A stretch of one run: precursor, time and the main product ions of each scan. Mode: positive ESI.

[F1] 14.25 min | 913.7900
{"mz_values": [59.0629, 525.5575, 543.3130, 544.3178, 566.2081, 719.4457, 825.5631, 826.5670, 850.4896, 853.5635, 853.8173, 855.7360, 913.7960],
 "intensity_values": [5, 1, 2, 1, 1, 1, 1, 13, 1, 5, 1, 1, 100]}

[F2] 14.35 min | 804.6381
{"mz_values": [619.5641, 689.6423, 787.6130, 804.6464],
 "intensity_values": [2, 100, 3, 30]}

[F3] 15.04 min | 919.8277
{"mz_values": [59.0631, 463.2149, 464.2259, 620.5638, 620.5884, 621.0355, 725.4848, 725.5089, 734.6432, 755.9127, 769.4816, 778.6100, 781.5651, 782.5786, 815.7736, 831.5798, 832.5884, 834.6581, 837.6318, 837.6796, 837.7190, 854.5135, 856.4692, 856.4991, 856.5226, 857.6414, 859.5875, 859.6429, 859.8811, 859.9329, 859.9722, 860.0260, 860.5665, 861.5964, 916.6292, 919.8320],
 "intensity_values": [6, 2, 1, 1, 2, 2, 1, 2, 2, 3, 1, 2, 2, 2, 2, 4, 45, 1, 2, 10, 1, 1, 2, 3, 3, 4, 6, 3, 1, 1, 1, 2, 1, 1, 1, 100]}

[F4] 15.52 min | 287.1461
{"mz_values": [59.0631, 104.9915, 106.9651, 113.0610, 116.9676, 128.9567, 139.0043, 141.9401, 142.0111, 142.9343, 146.9090, 150.9567, 152.9499, 166.9643, 166.9853, 167.0221, 182.9650, 184.9815, 184.9960, 193.0059, 194.9966, 200.2072, 203.1375, 205.0368, 224.2107, 227.0167, 227.0387, 228.9169, 234.2003, 252.1356, 252.2013, 269.1585, 270.2154, 270.2479, 270.2795, 287.1466],
 "intensity_values": [27, 13, 27, 30, 67, 19, 20, 15, 11, 13, 19, 18, 16, 28, 21, 20, 20, 14, 15, 12, 11, 13, 25, 15, 13, 11, 47, 15, 10, 13, 24, 11, 29, 38, 43, 100]}

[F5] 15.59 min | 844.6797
{"mz_values": [184.0735, 573.4844, 659.5950, 844.6762],
 "intensity_values": [12, 1, 12, 100]}

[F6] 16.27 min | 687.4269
{"mz_values": [59.0663, 89.0604, 133.0848, 177.1109, 195.0397, 217.0181, 221.1347, 239.0000, 265.1651, 341.0193, 343.0180, 353.2063, 355.0681, 356.0640, 357.0788, 393.0309, 431.0780, 432.0854, 433.0232, 493.2522, 609.0454, 627.0349, 627.0616, 627.1558, 627.2805, 652.3994, 670.4111, 670.5024, 678.9135, 687.4314],
 "intensity_values": [1, 2, 4, 3, 1, 2, 1, 7, 1, 1, 1, 1, 1, 1, 1, 2, 1, 1, 5, 1, 4, 1, 5, 1, 1, 1, 1, 1, 11, 100]}

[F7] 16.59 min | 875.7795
{"mz_values": [575.5004, 576.5045, 578.5204, 602.5203, 604.5342, 689.6412, 690.6443, 875.7842],
 "intensity_values": [4, 8, 4, 5, 2, 9, 100, 32]}

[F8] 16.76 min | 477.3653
{"mz_values": [59.0630, 116.9665, 133.0851, 195.0359, 205.0490, 217.0198, 223.0263, 226.9880, 232.9761, 237.0762, 241.1040, 254.8910, 259.0618, 263.0900, 269.0342, 283.1537, 283.2249, 303.0486, 314.9842, 345.0991, 356.9178, 356.9571, 357.0004, 372.9399, 372.9824, 373.0312, 389.0922, 390.9959, 398.9659, 416.9836, 417.0179, 417.0556, 417.1528, 417.1698, 460.2766, 460.3008],
 "intensity_values": [100, 17, 7, 78, 14, 23, 18, 10, 14, 14, 22, 5, 11, 19, 20, 7, 19, 17, 33, 34, 24, 36, 24, 12, 19, 4, 4, 4, 6, 49, 4, 75, 6, 4, 18, 6]}

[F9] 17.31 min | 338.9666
{"mz_values": [98.9754, 116.9669, 154.9302, 158.9961, 159.0337, 168.9865, 172.9454, 176.9172, 177.0071, 180.9816, 195.0342, 196.0381, 198.9580, 214.9550, 218.9387, 219.0181, 219.0541, 234.9521, 237.0853, 256.9637, 257.0011, 257.0468, 260.9525, 262.1028, 274.9741, 278.9012, 278.9538, 278.9848, 279.0363, 279.0577, 279.0804, 279.1098, 280.0555, 281.0894, 320.9514, 338.9678],
 "intensity_values": [33, 10, 7, 49, 12, 5, 3, 3, 4, 9, 12, 4, 4, 4, 4, 18, 16, 4, 4, 78, 6, 5, 4, 6, 7, 21, 8, 6, 10, 4, 7, 5, 6, 9, 10, 100]}

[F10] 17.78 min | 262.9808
{"mz_values": [82.9989, 98.9763, 101.0091, 101.9508, 104.9930, 105.0295, 111.0049, 116.9682, 119.0194, 142.9760, 143.0189, 143.0553, 161.0289, 161.0661, 162.0076, 180.9777, 181.0138, 195.0353, 203.0358, 203.0765, 203.1133, 204.9765, 220.9707, 262.9820],
 "intensity_values": [16, 3, 26, 7, 70, 3, 2, 2, 2, 4, 22, 34, 2, 6, 6, 10, 2, 4, 4, 19, 17, 2, 3, 100]}

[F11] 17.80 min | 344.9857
{"mz_values": [59.0632, 104.9929, 180.9788, 181.0148, 199.0249, 225.0076, 240.9683, 241.0732, 262.9816, 263.0341, 328.0823, 344.9844],
 "intensity_values": [3, 28, 8, 27, 6, 5, 2, 6, 100, 4, 14, 90]}

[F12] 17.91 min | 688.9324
{"mz_values": [89.0618, 90.0646, 133.0861, 177.1114, 178.1175, 179.1158, 306.8454, 353.2227, 398.7997, 410.8206, 420.7939, 450.8690, 470.7651, 514.9784, 516.7639, 524.9613, 530.7866, 542.7737, 546.8354, 548.7414, 564.8636, 566.8906, 568.7347, 568.8076, 584.8265, 590.7130, 592.7819, 601.7496, 628.9294, 670.6676, 670.7773, 671.9036, 679.9171, 680.4113, 680.4417, 688.9365],
 "intensity_values": [5, 2, 8, 9, 3, 2, 2, 2, 2, 2, 2, 2, 3, 2, 2, 2, 3, 3, 3, 3, 3, 3, 12, 3, 3, 8, 3, 3, 1, 4, 2, 5, 3, 8, 8, 100]}

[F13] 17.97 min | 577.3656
{"mz_values": [87.0456, 89.0606, 133.0862, 155.0987, 177.1111, 195.0354, 199.1238, 221.1376, 221.1561, 243.1497, 265.1627, 309.1898, 371.2203, 374.9249, 374.9522, 397.2379, 456.9560, 476.0187, 502.3051, 538.3304, 546.8369, 560.3339, 568.8538, 575.5490, 577.3674],
 "intensity_values": [2, 5, 14, 1, 9, 7, 1, 4, 1, 2, 2, 2, 1, 1, 1, 4, 14, 2, 1, 1, 2, 1, 36, 2, 100]}

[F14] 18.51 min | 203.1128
{"mz_values": [59.0637, 82.9986, 95.0596, 96.0679, 101.0088, 101.9505, 101.9725, 102.9680, 109.0761, 111.0033, 119.0179, 119.0240, 125.0167, 125.0310, 125.0720, 139.0866, 142.9981, 143.0189, 143.0553, 155.0808, 156.0704, 161.0305, 161.0655, 167.0784, 167.0927, 185.0858, 185.0937],
 "intensity_values": [2, 100, 4, 4, 83, 5, 4, 5, 5, 14, 3, 6, 4, 4, 15, 2, 2, 41, 66, 13, 2, 6, 10, 5, 4, 3, 7]}

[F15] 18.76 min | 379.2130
{"mz_values": [98.9758, 149.0233, 154.9324, 172.9430, 196.9433, 198.9574, 214.9539, 216.9527, 232.9648, 256.9655, 257.0009, 257.9679, 258.9659, 260.9588, 275.0128, 276.9779, 280.0952, 319.0011],
 "intensity_values": [4, 6, 10, 8, 12, 3, 100, 4, 6, 25, 12, 5, 38, 2, 7, 2, 4, 7]}

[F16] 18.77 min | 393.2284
{"mz_values": [71.0902, 98.9747, 113.0603, 114.0633, 121.0313, 149.0247, 150.0305, 167.0341, 194.9051, 195.0365, 196.9429, 212.9160, 216.9498, 232.9802, 256.9628, 261.1485, 270.8668, 271.9364, 272.9453, 288.8636, 290.8907, 290.9602, 296.8858, 314.8523, 332.8549, 332.9836, 333.0052, 333.1440, 334.9257, 352.0400, 356.8993, 374.8863, 374.9406, 374.9724, 376.2593, 393.2309],
 "intensity_values": [10, 15, 11, 26, 11, 85, 16, 22, 23, 15, 9, 19, 39, 23, 19, 30, 14, 48, 100, 17, 14, 20, 14, 31, 37, 9, 34, 9, 9, 16, 9, 16, 43, 10, 16, 98]}

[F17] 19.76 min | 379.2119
{"mz_values": [98.9753, 149.0226, 154.9333, 172.9430, 196.9428, 198.9588, 214.9543, 232.9656, 256.9654, 257.0006, 257.9675, 258.9614, 275.0104, 276.9612, 280.0953, 296.9549, 318.9660, 318.9975, 319.0209, 379.2170],
 "intensity_values": [2, 10, 11, 8, 13, 3, 100, 7, 23, 14, 5, 34, 7, 4, 6, 2, 4, 5, 3, 2]}

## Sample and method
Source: Mus musculus
Genotype: wild type
Strain: BKS (C57BLKS/J)
Treatment: high-fat diet (54% kcal lard)
Material: sciatic nerve
Time: 36 weeks of age
Method: QTOF positive mode
Project: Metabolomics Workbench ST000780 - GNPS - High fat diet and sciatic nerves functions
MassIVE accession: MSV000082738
